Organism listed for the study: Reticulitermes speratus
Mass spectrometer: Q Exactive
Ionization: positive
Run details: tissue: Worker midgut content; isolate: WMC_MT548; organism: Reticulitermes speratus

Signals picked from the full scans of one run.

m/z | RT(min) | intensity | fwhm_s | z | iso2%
302.2332 | 2.58 | 1.5e5 | 25 | - | -
423.2751 | 2.58 | 1.2e5 | 121 | - | -
285.2062 | 2.58 | 6.1e4 | 41 | - | -
229.1435 | 2.58 | 5.4e4 | 5 | - | -
533.8429 | 2.58 | 5.1e4 | 20 | - | -
380.9073 | 2.58 | 3.0e4 | 27 | - | -
366.8651 | 2.58 | 2.3e4 | 10 | - | -
223.0965 | 2.62 | 1.3e5 | 29 | 1 | -
328.8918 | 2.62 | 4.5e4 | 17 | - | -
239.0478 | 2.62 | 3.6e4 | 9 | - | -
401.7635 | 2.62 | 3.3e4 | 39 | - | -
247.0864 | 2.62 | 2.7e4 | 33 | - | -
253.1798 | 2.65 | 1.5e5 | 57 | 1 | -
304.2337 | 2.65 | 1.4e5 | 17 | - | -
312.9429 | 2.65 | 1.1e5 | 13 | - | -
332.9593 | 2.65 | 9.3e4 | 16 | - | -
271.9164 | 2.65 | 8.1e4 | 13 | - | -
539.1636 | 2.65 | 6.7e4 | 22 | - | -
339.9037 | 2.65 | 6.4e4 | 18 | - | -
512.3308 | 2.65 | 3.5e4 | 20 | - | -
224.0117 | 2.65 | 2.9e4 | 10 | - | -
338.9069 | 2.65 | 2.7e4 | 11 | - | -
432.2805 | 2.65 | 2.5e4 | 12 | - | -
241.2160 | 2.65 | 2.5e4 | 80 | - | -
346.9387 | 2.65 | 2.4e4 | 28 | - | -
304.2975 | 2.70 | 5.4e4 | 19 | - | -
222.1700 | 2.70 | 5.3e4 | 37 | - | -
499.2052 | 2.70 | 3.2e4 | 13 | - | -
247.0377 | 2.70 | 2.7e4 | 29 | - | -
304.3069 | 2.74 | 7.6e4 | 34 | - | -
318.2275 | 2.74 | 6.9e4 | 31 | - | -
304.2717 | 2.74 | 5.9e4 | 90 | - | -
613.1827 | 2.74 | 5.3e4 | 102 | - | -
305.2154 | 2.74 | 5.2e4 | 118 | - | -
227.2005 | 2.74 | 3.4e4 | 16 | - | -
298.8775 | 2.74 | 3.0e4 | 16 | - | -
687.2011 | 2.74 | 2.8e4 | 21 | - | -
249.1848 | 2.74 | 2.7e4 | 88 | - | -
304.2922 | 2.74 | 2.4e4 | 18 | - | -
433.8777 | 2.74 | 2.4e4 | 28 | - | -
446.2913 | 2.78 | 4.9e4 | 34 | - | -
279.9818 | 2.78 | 3.4e4 | 52 | - | -
341.9240 | 2.78 | 2.9e4 | 26 | - | -
228.0556 | 2.78 | 2.8e4 | 51 | - | -
828.5163 | 2.78 | 2.7e4 | 31 | - | -
307.9404 | 2.78 | 2.6e4 | 50 | - | -
304.2817 | 2.78 | 2.6e4 | 15 | - | -
533.3410 | 2.81 | 7.8e4 | 71 | - | -
272.1968 | 2.81 | 4.6e4 | 65 | - | -
345.9315 | 2.81 | 4.1e4 | 31 | - | -
287.2378 | 2.81 | 3.8e4 | 38 | - | -
495.8330 | 2.81 | 3.0e4 | 17 | - | -
257.1900 | 2.81 | 2.9e4 | 33 | - | -
267.9254 | 2.81 | 2.9e4 | 12 | - | -
348.0703 | 2.81 | 2.7e4 | 31 | - | -
354.9144 | 2.81 | 2.3e4 | 11 | - | -
316.9411 | 2.84 | 5.0e4 | 27 | - | -
251.2004 | 2.84 | 4.7e4 | 49 | - | -
310.2069 | 2.84 | 3.4e4 | 52 | - | -
433.8419 | 2.84 | 3.3e4 | 14 | - | -
504.8339 | 2.84 | 3.3e4 | 48 | - | -
414.2698 | 2.84 | 2.7e4 | 56 | - | -
365.8841 | 2.88 | 3.5e4 | 12 | - | -
225.1315 | 2.88 | 3.2e4 | 79 | - | -
367.8769 | 2.88 | 3.0e4 | 47 | - | -
304.1777 | 2.88 | 3.0e4 | 47 | - | -
354.9320 | 2.90 | 4.9e4 | 57 | - | -
293.9251 | 2.90 | 2.8e4 | 19 | - | -
273.1850 | 2.90 | 2.7e4 | 15 | - | -
223.1691 | 2.90 | 2.6e4 | 47 | - | -
235.1370 | 2.90 | 2.5e4 | 56 | - | -
238.1882 | 2.90 | 2.4e4 | 45 | - | -
331.9155 | 2.94 | 4.8e4 | 31 | - | -
335.9721 | 2.94 | 4.4e4 | 35 | - | -
240.9302 | 2.98 | 2.9e4 | 43 | - | -
357.3000 | 2.98 | 2.6e4 | 14 | - | -
224.9562 | 3.01 | 7.2e4 | 411 | - | -
336.9092 | 3.01 | 4.3e4 | 14 | - | -
555.3538 | 3.01 | 3.3e4 | 52 | - | -
328.0113 | 3.05 | 3.1e4 | 30 | - | -
304.1846 | 3.08 | 3.4e4 | 22 | - | -
304.2018 | 3.08 | 3.2e4 | 21 | - | -
303.2173 | 3.10 | 2.8e4 | 56 | - | -
432.2803 | 3.10 | 2.6e4 | 16 | - | -
509.8123 | 3.10 | 2.4e4 | 8 | - | -
330.0729 | 3.13 | 6.0e4 | 49 | - | -
303.8849 | 3.13 | 3.3e4 | 66 | - | -
425.9147 | 3.13 | 2.7e4 | 57 | - | -
360.1919 | 3.13 | 2.4e4 | 21 | - | -
238.9073 | 3.13 | 2.3e4 | 42 | - | -
366.2850 | 3.15 | 4.1e4 | 10 | - | -
284.9357 | 3.15 | 3.2e4 | 68 | - | -
226.1592 | 3.15 | 2.6e4 | 18 | - | -
224.1282 | 3.17 | 1.6e5 | 470 | - | -
474.1358 | 3.17 | 2.4e4 | 44 | - | -
246.1523 | 3.21 | 4.6e4 | 13 | - | -
304.2246 | 3.21 | 4.0e4 | 7 | - | -
272.2218 | 3.21 | 2.9e4 | 10 | - | -
565.3627 | 3.21 | 2.8e4 | 209 | - | -
346.9385 | 3.21 | 2.8e4 | 39 | - | -
328.9149 | 3.25 | 8.5e4 | 11 | - | -
331.9738 | 3.25 | 4.1e4 | 11 | - | -
249.2060 | 3.25 | 3.5e4 | 18 | - | -
388.8436 | 3.25 | 3.3e4 | 9 | - | -
294.2426 | 3.25 | 3.3e4 | 16 | - | -
298.8775 | 3.25 | 2.8e4 | 17 | - | -
784.4903 | 3.25 | 2.8e4 | 63 | - | -
275.9732 | 3.25 | 2.7e4 | 14 | - | -
458.7881 | 3.34 | 3.5e4 | 26 | - | -
304.2337 | 3.37 | 8.3e4 | 11 | - | -
301.8914 | 3.37 | 2.5e4 | 96 | - | -
573.8998 | 3.40 | 9.2e4 | 8 | - | -
554.8690 | 3.40 | 4.1e4 | 27 | - | -
338.9071 | 3.44 | 2.6e4 | 47 | - | -
687.2017 | 3.46 | 3.0e4 | 57 | - | -
287.2379 | 3.46 | 2.6e4 | 20 | - | -
322.0289 | 3.46 | 2.4e4 | 272 | - | -
261.9590 | 3.52 | 6.0e4 | 15 | - | -
375.8624 | 3.52 | 5.7e4 | 15 | - | -
287.8884 | 3.52 | 5.2e4 | 13 | - | -
362.8783 | 3.52 | 3.3e4 | 33 | - | -
382.8379 | 3.52 | 2.7e4 | 38 | - | -
320.8682 | 3.52 | 2.5e4 | 31 | - | -
310.2376 | 3.56 | 4.7e4 | 10 | - | -
653.4149 | 3.56 | 3.3e4 | 68 | - | -
366.8649 | 3.56 | 2.7e4 | 38 | - | -
318.3001 | 3.58 | 3.8e4 | 8 | - | -
236.9073 | 3.58 | 2.4e4 | 42 | - | -
274.2739 | 3.62 | 1.6e5 | 12 | - | -
254.1830 | 3.62 | 2.4e4 | 34 | - | -
468.8060 | 3.69 | 2.4e4 | 14 | - | -
225.0910 | 3.72 | 1.3e5 | 10 | - | -
271.9164 | 3.72 | 7.5e4 | 28 | - | -
608.0893 | 3.72 | 4.8e4 | 92 | - | -
327.9194 | 3.72 | 4.1e4 | 60 | - | -
254.2115 | 3.72 | 4.0e4 | 29 | - | -
357.8770 | 3.72 | 3.3e4 | 59 | - | -
388.8439 | 3.72 | 2.7e4 | 30 | - | -
433.8781 | 3.72 | 2.5e4 | 37 | - | -
432.2382 | 3.75 | 5.3e4 | 8 | - | -
304.1881 | 3.75 | 3.9e4 | 48 | - | -
304.2245 | 3.75 | 3.1e4 | 33 | - | -
237.1849 | 3.79 | 9.9e4 | 124 | - | -
349.8919 | 3.79 | 2.8e4 | 122 | - | -
406.8173 | 3.79 | 2.4e4 | 27 | - | -
247.9432 | 3.82 | 1.2e5 | 77 | - | -
355.8763 | 3.82 | 8.8e4 | 12 | - | -
304.2337 | 3.82 | 7.0e4 | 34 | - | -
287.8884 | 3.82 | 6.4e4 | 8 | - | -
304.8942 | 3.82 | 5.9e4 | 31 | - | -
331.9738 | 3.82 | 5.9e4 | 14 | - | -
317.9851 | 3.82 | 5.5e4 | 28 | - | -
318.9435 | 3.82 | 4.9e4 | 19 | - | -
326.9198 | 3.82 | 4.3e4 | 42 | - | -
416.8885 | 3.82 | 2.6e4 | 12 | - | -
310.2376 | 3.85 | 4.5e4 | 8 | - | -
794.3250 | 3.85 | 2.8e4 | 152 | - | -
304.3040 | 3.92 | 4.3e4 | 57 | - | -
249.9436 | 3.92 | 3.9e4 | 60 | - | -
242.0348 | 3.94 | 1.1e5 | 635 | - | -
332.2795 | 3.94 | 5.5e4 | 13 | - | -
274.9389 | 3.98 | 5.8e4 | 404 | - | -
279.0237 | 3.98 | 4.2e4 | 54 | - | -
423.9198 | 3.98 | 2.4e4 | 12 | - | -
287.2050 | 4.03 | 2.5e4 | 25 | - | -
555.8546 | 4.06 | 2.9e4 | 56 | - | -
308.0129 | 4.11 | 4.1e4 | 224 | - | -
276.2323 | 4.17 | 2.6e4 | 25 | - | -
480.2342 | 4.22 | 4.1e4 | 15 | - | -
512.3309 | 4.22 | 3.2e4 | 93 | - | -
236.9766 | 4.26 | 2.8e4 | 105 | - | -
360.1916 | 4.29 | 2.4e4 | 47 | - | -
328.9151 | 4.32 | 1.4e5 | 8 | - | -
275.9382 | 4.32 | 6.7e4 | 74 | - | -
355.8763 | 4.32 | 5.0e4 | 8 | - | -
375.8617 | 4.32 | 3.8e4 | 13 | - | -
326.9198 | 4.32 | 3.2e4 | 47 | - | -
325.9204 | 4.32 | 3.1e4 | 28 | - | -
338.9069 | 4.32 | 2.6e4 | 47 | - | -
380.2430 | 4.36 | 3.8e4 | 26 | - | -
609.3888 | 4.38 | 4.3e4 | 77 | - | -
409.2811 | 4.38 | 2.6e4 | 10 | - | -
246.9461 | 4.41 | 3.1e4 | 10 | - | -
513.8431 | 4.41 | 2.6e4 | 35 | - | -
304.1943 | 4.44 | 2.6e4 | 50 | - | -
364.9865 | 4.44 | 2.3e4 | 60 | - | -
828.5159 | 4.46 | 2.6e4 | 183 | - | -
304.2717 | 4.49 | 3.5e4 | 23 | - | -
681.2533 | 4.49 | 2.7e4 | 73 | - | -
387.1930 | 4.53 | 7.8e4 | 9 | - | -
404.2194 | 4.53 | 4.1e4 | 9 | - | -
477.2234 | 4.53 | 4.0e4 | 124 | - | -
272.2584 | 4.53 | 2.7e4 | 10 | - | -
310.2069 | 4.55 | 2.8e4 | 8 | - | -
230.2479 | 4.55 | 2.4e4 | 20 | - | -
343.2956 | 4.58 | 4.0e4 | 12 | - | -
315.1413 | 4.61 | 2.5e4 | 34 | - | -
476.3067 | 4.64 | 4.0e4 | 19 | - | -
406.8171 | 4.66 | 2.4e4 | 57 | - | -
784.4903 | 4.69 | 3.5e4 | 172 | - | -
